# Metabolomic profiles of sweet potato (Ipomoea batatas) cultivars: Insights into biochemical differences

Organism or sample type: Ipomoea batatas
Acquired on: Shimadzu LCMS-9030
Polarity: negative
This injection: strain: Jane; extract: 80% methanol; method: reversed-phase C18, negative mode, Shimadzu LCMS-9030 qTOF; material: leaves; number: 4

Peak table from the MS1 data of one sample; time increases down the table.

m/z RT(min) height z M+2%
415.0413 6.21 1.5e3 - -
677.2893 6.21 1.5e3 - -
714.4816 6.21 1.4e3 - -
723.7900 6.22 3.7e3 - -
398.1390 6.22 2.9e3 1 -
775.3446 6.22 1.8e3 - -
718.6396 6.22 1.5e3 - -
724.5758 6.22 1.3e3 3 -
766.3959 6.22 1.3e3 - -
718.3192 6.22 1.2e3 - -
711.6211 6.22 1.2e3 2 -
718.4931 6.22 1.1e3 - -
722.8418 6.22 4.0e3 - -
721.7626 6.22 3.9e3 3 -
723.6554 6.22 3.4e3 2 -
461.1520 6.22 1.9e3 - -
676.2815 6.22 1.8e3 - -
725.0340 6.22 1.6e3 - -
724.9469 6.22 1.5e3 2 -
809.4683 6.22 1.4e3 - -
713.1117 6.22 1.2e3 - -
722.7478 6.23 4.4e3 - -
739.3605 6.23 4.4e3 - -
722.7160 6.23 4.3e3 - -
724.5204 6.23 3.2e3 - -
676.4927 6.23 2.9e3 - -
723.7633 6.23 1.8e3 3 -
718.1871 6.23 1.5e3 - -
716.5222 6.23 1.5e3 - -
677.2311 6.23 1.2e3 - -
713.0661 6.23 1.1e3 2 -
722.9051 6.23 3.1e3 - -
723.8726 6.23 2.4e3 3 -
724.7709 6.23 1.7e3 - -
675.6086 6.23 1.7e3 - -
714.4585 6.23 1.5e3 - -
724.8659 6.23 1.5e3 - -
717.7978 6.23 1.4e3 - -
676.6319 6.23 1.3e3 - -
715.1744 6.23 1.2e3 - -
677.0407 6.23 1.2e3 2 -
723.7420 6.23 4.1e3 1 -
723.8313 6.23 2.8e3 1 26
787.3508 6.23 2.5e3 1 -
808.4478 6.23 2.3e3 - -
717.9340 6.23 1.4e3 - -
725.3249 6.23 1.1e3 2 -
723.4767 6.24 3.1e3 2 -
676.1953 6.24 2.3e3 - -
715.8270 6.24 1.3e3 - -
675.6937 6.24 1.1e3 - -
743.3464 6.24 1.8e3 - -
724.4545 6.24 1.5e3 - -
676.2531 6.24 2.4e3 1 -
724.0696 6.24 1.9e3 1 -
724.0371 6.24 1.7e3 2 -
721.7721 6.24 1.6e3 - -
714.4941 6.24 1.1e3 - -
723.6118 6.25 3.3e3 - -
724.0033 6.25 2.1e3 - -
758.3467 6.25 2.0e3 - -
724.6997 6.25 1.6e3 - -
675.9479 6.25 1.5e3 3 -
718.2756 6.25 1.3e3 - -
677.5006 6.25 1.2e3 - -
715.2830 6.25 1.2e3 3 -
807.4542 6.25 3.0e3 - -
711.4655 6.25 2.2e3 - -
724.8033 6.25 1.7e3 - -
715.2201 6.25 1.3e3 - -
675.1795 6.25 1.1e3 - -
723.3135 6.26 3.3e3 - -
726.3748 6.26 1.4e3 - -
724.6483 6.26 1.3e3 3 -
789.5130 6.26 1.6e3 - -
712.5264 6.26 1.6e3 - -
676.2199 6.26 1.4e3 - -
740.3629 6.26 1.3e3 - -
983.5615 6.26 1.2e3 - -
416.1496 6.26 1.1e3 - -
675.7184 6.26 1.1e3 3 -
721.2910 6.26 2.8e3 - -
724.2391 6.26 2.7e3 - -
722.4608 6.26 2.3e3 - -
397.0424 6.26 2.0e3 - -
811.3234 6.26 1.5e3 - -
675.9139 6.26 1.3e3 - -
676.5139 6.27 2.9e3 - -
711.5192 6.27 2.0e3 - -
789.4956 6.27 1.7e3 - -
721.1320 6.27 1.5e3 - -
725.1270 6.27 1.1e3 - -
723.3229 6.27 4.0e3 - -
724.4886 6.27 2.5e3 - -
712.4865 6.27 2.0e3 2 -
779.2844 6.27 1.9e3 - -
721.0755 6.27 1.4e3 - -
677.2148 6.28 1.9e3 - -
675.2091 6.28 1.6e3 2 -
809.4564 6.28 1.3e3 - -
676.1797 6.28 1.3e3 - -
808.6114 6.28 1.3e3 - -
713.6129 6.28 1.1e3 - -
724.5312 6.28 2.3e3 1 -
723.7984 6.28 1.7e3 - -
703.2275 6.29 4.3e3 1 41
713.4857 6.29 2.6e3 - -
753.2201 6.29 2.1e3 1 38
676.2740 6.29 1.8e3 - -
774.2858 6.29 1.3e3 - -
718.2936 6.29 1.1e3 - -
744.3497 6.29 1.1e3 - -
721.2363 6.29 1.8e3 - -
676.6247 6.29 1.4e3 - -
809.1913 6.29 1.3e3 - -
789.1739 6.30 3.4e3 1 48
808.4737 6.31 2.4e3 - -
295.2283 6.31 1.6e3 - -
841.3259 6.31 1.7e3 - -
781.3241 6.32 1.8e3 - -
675.2267 6.33 2.2e3 - -
675.6160 6.33 1.2e3 - -
791.3601 6.33 4.4e3 - -
724.8030 6.33 1.3e3 - -
721.2210 6.33 1.1e3 - -
721.6749 6.34 2.6e3 - -
722.4630 6.34 1.7e3 - -
777.2874 6.34 3.9e3 - -
676.4951 6.34 2.3e3 1 -
397.0408 6.34 1.6e3 - -
675.2946 6.34 1.2e3 - -
676.2761 6.34 1.2e3 - -
721.6449 6.35 4.0e3 - -
724.5340 6.35 2.0e3 - -
675.2386 6.35 1.6e3 - -
724.1324 6.35 1.2e3 - -
677.2203 6.35 1.1e3 - -
809.4652 6.35 1.6e3 - -
676.1771 6.35 1.5e3 3 -
713.4643 6.35 1.2e3 - -
791.3024 6.36 2.3e3 - -
712.4740 6.36 1.8e3 - -
723.1352 6.37 2.9e3 - -
675.4906 6.37 2.3e3 - -
563.2544 6.37 2.2e3 - -
677.1923 6.37 1.4e3 - -
723.5233 6.37 4.3e3 - -
776.2893 6.37 3.6e3 - -
712.4852 6.37 1.9e3 - -
858.3451 6.37 1.4e3 - -
808.5107 6.37 1.2e3 - -
721.8676 6.37 2.8e3 - -
718.2465 6.37 2.0e3 1 -
675.2410 6.38 2.3e3 - -
808.4466 6.38 1.9e3 - -
712.5104 6.38 1.3e3 - -
767.2455 6.38 1.1e3 - -
803.1894 6.39 1.7e3 1 -
676.1713 6.39 1.2e3 - -
861.2846 6.39 1.1e3 - -
808.4694 6.39 1.7e3 - -
724.5439 6.39 1.4e3 - -
778.2898 6.40 1.7e3 - -
857.3415 6.40 3.4e3 - -
591.2587 6.40 2.3e3 - -
675.5298 6.40 2.4e3 - -
721.7426 6.40 1.9e3 - -
723.7651 6.40 1.3e3 - -
796.3035 6.41 2.0e3 - -
717.2432 6.41 1.8e3 - -
721.2292 6.41 1.4e3 - -
711.4633 6.41 1.2e3 - -
721.6750 6.41 2.1e3 - -
808.4568 6.41 1.4e3 - -
789.5156 6.41 1.4e3 - -
793.4305 6.41 1.2e3 - -
805.1715 6.41 2.2e3 1 49
801.2275 6.41 1.3e3 - -
391.2607 6.42 2.2e3 - -
817.1899 6.42 1.2e3 1 -
723.1606 6.42 1.8e3 - -
711.4824 6.42 1.3e3 - -
833.1635 6.42 1.1e3 - -
725.2056 6.43 1.5e3 - -
736.2411 6.43 2.3e3 - -
721.8725 6.43 1.9e3 - -
627.2132 6.44 1.5e3 - -
405.2768 6.44 1.3e3 - -
722.7927 6.44 2.2e3 - -
722.2535 6.44 1.2e3 3 -
722.1098 6.44 1.6e3 - -
721.6573 6.45 2.8e3 - -
301.1658 6.45 2.1e3 1 -
337.1431 6.45 3.4e3 1 49
721.9822 6.45 1.4e3 3 -
941.5192 6.45 1.7e3 1 -
722.5890 6.46 1.5e3 - -
722.1557 6.46 1.4e3 - -
561.6093 6.46 1.2e3 - -
266.1516 6.47 1.6e3 - -
722.1018 6.47 1.1e3 - -
561.6296 6.47 1.5e3 - -
561.9240 6.48 1.8e3 - -
780.4694 6.48 1.2e3 - -
722.5133 6.48 2.1e3 - -
643.2603 6.48 1.3e3 - -
561.8968 6.48 3.2e3 - -
561.5512 6.48 2.1e3 - -
561.9464 6.48 2.0e3 - -
497.2529 6.48 1.9e3 - -
549.5191 6.48 1.6e3 - -
559.6935 6.49 4.5e3 - -
560.0837 6.49 4.2e3 3 -
560.0579 6.49 4.2e3 2 -
562.0367 6.49 2.2e3 - -
561.1976 6.49 1.6e3 1 -
557.0525 6.49 1.2e3 - -
552.4076 6.49 1.1e3 - -
560.5292 6.49 3.9e3 3 -
721.4938 6.49 1.7e3 - -
556.5906 6.49 1.2e3 - -
557.1057 6.49 1.2e3 - -
557.0027 6.49 1.2e3 - -
549.5366 6.49 1.1e3 - -
559.7815 6.50 4.1e3 - -
560.2246 6.50 3.7e3 3 -
561.2260 6.50 2.0e3 - -
560.3926 6.50 1.8e3 - -
550.4004 6.50 1.8e3 - -
561.7813 6.50 1.4e3 - -
625.2987 6.50 1.4e3 - -
612.2282 6.50 1.2e3 - -
560.2479 6.50 4.1e3 3 -
560.6420 6.50 3.5e3 3 -
561.1716 6.50 1.8e3 - -
561.5822 6.50 1.7e3 - -
551.4353 6.50 1.7e3 1 -
560.0047 6.50 4.1e3 - -
560.8413 6.50 4.0e3 1 29
561.0361 6.50 3.8e3 - -
553.2886 6.50 3.4e3 - -
561.0692 6.50 3.3e3 - -
603.3394 6.50 2.7e3 - -
561.1067 6.50 2.7e3 - -
559.7597 6.50 2.5e3 - -
561.9758 6.50 2.3e3 - -
779.4656 6.50 2.3e3 - -
561.5174 6.50 1.8e3 3 -
562.9121 6.50 1.4e3 3 -
557.2202 6.50 1.3e3 - -
563.5281 6.50 1.2e3 - -
561.0057 6.51 4.5e3 1 -
560.8099 6.51 3.8e3 3 -
560.7813 6.51 2.8e3 - -
503.2967 6.51 2.0e3 1 -
596.2308 6.51 1.6e3 - -
559.0987 6.51 1.2e3 - -
721.5137 6.51 3.3e3 - -
561.4831 6.51 3.1e3 - -
559.7245 6.51 2.9e3 - -
561.4283 6.51 2.6e3 - -
562.9510 6.51 1.7e3 - -
560.9503 6.51 3.7e3 2 -
560.1393 6.51 3.3e3 - -
561.2577 6.51 1.8e3 - -
253.0930 6.51 1.7e3 - -
561.8131 6.51 1.6e3 - -
562.9840 6.51 1.5e3 - -
560.8935 6.52 4.4e3 - -
560.7229 6.52 3.4e3 - -
561.8734 6.52 1.6e3 - -
564.3287 6.53 2.1e3 - -
551.4040 6.53 2.1e3 - -
562.5418 6.53 1.7e3 - -
554.2886 6.53 1.6e3 - -
407.2636 6.53 1.8e3 - -
550.4250 6.54 2.5e3 - -
630.3035 6.54 1.7e3 - -
559.8440 6.54 4.3e3 - -
737.2250 6.54 1.9e3 1 37
556.7642 6.54 1.3e3 - -
277.1489 6.54 1.4e3 - -
559.7443 6.55 1.8e3 - -
775.1807 6.55 1.1e3 - -
773.1794 6.55 2.2e3 - -
779.3055 6.55 1.5e3 - -
724.2617 6.55 1.2e3 - -
564.3247 6.56 2.0e3 - -
689.2348 6.56 1.7e3 - -
775.3534 6.56 4.0e3 1 -
364.2497 6.56 3.8e3 - -
792.3730 6.56 2.6e3 - -
724.5467 6.56 2.5e3 - -
475.2665 6.56 1.9e3 - -
773.3741 6.56 1.8e3 - -
559.2134 6.56 1.3e3 - -
723.7489 6.56 1.2e3 - -
724.5270 6.57 2.6e3 - -
777.3001 6.57 1.8e3 - -
723.6899 6.57 1.4e3 2 -
725.1756 6.57 1.3e3 - -
726.3911 6.57 2.9e3 - -
297.2438 6.57 1.8e3 1 -
724.5048 6.57 1.3e3 - -
560.2617 6.57 1.2e3 - -
539.2544 6.57 1.1e3 - -
774.1812 6.57 1.5e3 - -
562.5335 6.57 1.2e3 - -
724.9919 6.57 1.1e3 - -
535.3134 6.58 3.1e3 1 -
634.2469 6.58 1.9e3 - -
648.2621 6.58 1.3e3 1 -
781.3401 6.58 1.2e3 - -
563.4309 6.58 1.1e3 - -
559.6430 6.59 1.6e3 - -
527.2538 6.59 1.6e3 - -
540.2376 6.59 1.1e3 - -
562.5445 6.60 1.1e3 - -
559.8662 6.60 2.4e3 - -
563.4862 6.60 1.1e3 - -
560.0287 6.60 2.9e3 - -
559.9706 6.60 1.9e3 - -
561.4285 6.61 1.9e3 - -
561.4066 6.61 3.1e3 - -
560.6684 6.61 1.8e3 - -
549.4341 6.62 3.6e3 - -
560.8709 6.62 2.8e3 - -
562.1110 6.62 1.2e3 - -
559.6205 6.62 3.1e3 - -
627.3010 6.62 2.0e3 - -
249.1496 6.62 1.2e3 - -
608.2285 6.62 1.1e3 - -
723.5092 6.62 1.1e3 - -
631.2439 6.63 3.7e3 1 23
429.2056 6.63 1.9e3 - -
560.2614 6.63 1.6e3 - -
561.2001 6.63 1.4e3 - -
559.6645 6.63 2.6e3 - -
277.1523 6.63 2.2e3 - -
560.2785 6.63 2.6e3 - -
549.4217 6.64 4.1e3 - -
559.6429 6.64 1.3e3 - -
559.9518 6.64 2.5e3 - -
560.0342 6.65 2.9e3 - -
555.2643 6.65 1.3e3 - -
559.5603 6.66 2.1e3 - -
117.9281 6.66 1.3e3 - -
577.9043 6.66 1.9e3 - -
594.4022 6.67 1.6e3 - -
726.3933 6.67 1.1e3 - -
560.4594 6.67 3.6e3 - -
560.5749 6.67 2.6e3 - -
577.9904 6.68 1.3e3 - -
635.2291 6.68 2.1e3 - -
580.9729 6.68 2.1e3 - -
594.0482 6.68 1.4e3 - -
134.8943 6.69 3.4e3 - -
713.2440 6.69 3.2e3 1 -
723.5224 6.69 1.5e3 - -
559.6523 6.69 1.4e3 - -
595.4382 6.69 1.4e3 1 -
560.2630 6.69 1.2e3 - -
503.2429 6.69 1.9e3 - -
593.6107 6.69 1.6e3 - -
729.2483 6.69 1.1e3 - -
593.8678 6.69 1.1e3 - -
663.2677 6.69 1.1e3 - -
297.1532 6.69 4.3e3 1 -
293.2125 6.69 1.8e3 - -
579.5797 6.69 1.6e3 - -
579.0918 6.70 4.0e3 - -
595.4267 6.70 1.7e3 2 -
579.5088 6.70 2.2e3 - -
593.5359 6.70 2.2e3 - -
136.8915 6.70 1.3e3 - -
580.8114 6.70 1.2e3 - -
594.8777 6.70 1.1e3 - -
578.2196 6.71 4.5e3 - -
578.9337 6.71 4.2e3 - -
578.9887 6.71 4.0e3 - -
574.9636 6.71 1.2e3 - -
578.7896 6.71 4.2e3 3 -
579.9729 6.71 2.3e3 - -
593.6859 6.71 1.8e3 - -
576.4020 6.71 1.1e3 - -
581.5121 6.71 1.1e3 1 -
575.1622 6.71 1.1e3 - -
577.6565 6.72 4.5e3 - -
577.7457 6.72 4.4e3 - -
577.7096 6.72 3.8e3 - -
580.0964 6.72 3.2e3 1 -
579.5755 6.72 2.0e3 - -
580.5117 6.72 1.5e3 - -
576.3276 6.72 1.4e3 - -
594.0381 6.72 1.2e3 - -
596.2834 6.72 3.7e3 - -
559.4441 6.72 2.7e3 - -
531.3090 6.72 1.3e3 - -
595.0490 6.72 1.3e3 3 -
579.1852 6.72 2.7e3 - -
